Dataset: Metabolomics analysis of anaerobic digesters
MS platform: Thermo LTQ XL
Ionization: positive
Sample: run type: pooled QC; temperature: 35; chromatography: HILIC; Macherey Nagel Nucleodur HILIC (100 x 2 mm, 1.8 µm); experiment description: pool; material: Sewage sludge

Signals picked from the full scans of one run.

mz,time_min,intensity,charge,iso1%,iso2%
112.895,6.16,2.1e4,-,-,-
288.253,6.16,1.3e4,-,-,-
123.091,6.18,9.1e4,-,-,-
74.096,6.19,5.0e4,-,-,-
332.331,6.19,3.4e4,-,-,-
165.109,6.19,2.5e4,-,-,-
104.992,6.21,1.7e4,-,-,-
120.966,6.21,1.6e4,-,-,-
302.269,6.21,1.0e4,-,-,-
258.242,6.21,1.0e4,-,-,-
304.299,6.22,3.4e5,1,15,-
302.305,6.22,5.1e4,1,19,-
325.072,6.22,8.8e3,-,-,-
435.250,6.22,8.7e3,-,-,-
60.044,6.24,2.8e5,-,-,-
136.940,6.24,1.5e4,-,-,-
164.107,6.24,1.2e4,-,-,-
400.357,6.24,1.1e4,-,-,-
164.113,6.24,9.6e3,-,-,-
101.071,6.27,3.3e5,-,-,-
406.202,6.27,7.8e4,-,-,-
74.096,6.27,3.6e4,-,-,-
288.289,6.27,1.0e4,-,-,-
146.094,6.27,8.4e3,-,-,-
274.237,6.30,1.8e4,-,-,-
212.118,6.30,1.2e4,-,-,-
274.279,6.33,1.4e5,1,16,-
274.405,6.33,2.8e4,-,-,-
274.251,6.33,2.6e4,-,-,-
274.302,6.33,2.3e4,-,-,-
274.243,6.33,1.8e4,-,-,-
415.324,6.33,9.1e3,-,-,-
112.624,6.33,9.0e3,-,-,-
273.223,6.33,8.6e3,-,-,-
274.280,6.34,1.2e5,1,18,-
274.295,6.34,3.5e4,-,-,-
407.205,6.34,2.4e4,-,-,-
391.353,6.34,1.1e4,-,-,-
274.266,6.36,1.6e5,1,29,-
274.254,6.36,2.9e4,-,-,-
274.297,6.36,2.8e4,2,22,-
503.376,6.36,9.9e3,-,-,-
287.116,6.37,4.3e4,-,-,-
112.888,6.37,1.5e4,-,-,-
177.032,6.37,8.5e3,-,-,-
300.289,6.39,2.1e5,1,15,-
513.229,6.39,8.2e3,-,-,-
101.071,6.40,3.2e5,-,-,-
230.248,6.40,8.4e4,-,-,-
358.342,6.40,5.6e4,1,23,-
573.555,6.40,1.0e4,-,-,-
432.280,6.40,9.8e3,-,-,-
274.287,6.42,7.2e4,1,17,-
274.246,6.42,1.7e4,-,-,-
275.262,6.42,1.2e4,-,-,-
274.298,6.43,1.7e4,-,-,-
274.302,6.43,1.4e4,-,-,-
274.228,6.43,1.0e4,-,-,-
520.331,6.45,6.1e4,1,24,-
275.271,6.45,4.7e4,-,-,-
276.277,6.45,2.4e4,-,-,-
318.279,6.45,1.7e4,-,-,-
274.237,6.45,1.4e4,-,-,-
274.314,6.45,1.1e4,-,-,-
334.295,6.45,9.9e3,-,-,-
256.257,6.45,9.0e3,-,-,-
274.225,6.45,7.9e3,-,-,-
368.425,6.46,5.5e4,-,-,-
274.209,6.46,3.6e4,-,-,-
286.274,6.46,3.5e4,-,-,-
369.428,6.46,2.4e4,-,-,-
285.102,6.46,1.6e4,-,-,-
111.066,6.46,1.6e4,-,-,-
342.372,6.46,1.5e4,-,-,-
81.044,6.46,1.1e4,-,-,-
60.044,6.48,3.1e5,-,-,-
274.290,6.48,5.6e4,-,-,-
541.261,6.48,1.9e4,-,-,-
272.258,6.49,1.7e5,1,14,-
330.311,6.49,5.6e4,1,17,-
274.281,6.51,1.1e5,1,11,-
322.055,6.51,3.8e4,-,-,-
284.098,6.52,1.4e5,-,-,-
274.306,6.52,1.6e4,-,-,-
274.267,6.54,9.8e4,-,-,-
258.242,6.55,1.9e5,1,15,-
536.326,6.55,1.8e4,-,-,-
111.067,6.55,1.3e4,-,-,-
614.949,6.55,1.1e4,-,-,-
312.362,6.55,8.6e3,-,-,-
298.346,6.55,8.5e3,-,-,-
131.162,6.55,7.7e3,-,-,-
144.982,6.57,3.9e4,-,-,-
274.292,6.57,2.3e4,-,-,-
643.969,6.57,7.9e3,-,-,-
246.242,6.58,9.2e4,1,12,-
165.109,6.58,2.9e4,-,-,-
438.379,6.58,1.0e4,-,-,-
394.353,6.58,1.0e4,-,-,-
316.295,6.60,2.8e4,-,-,-
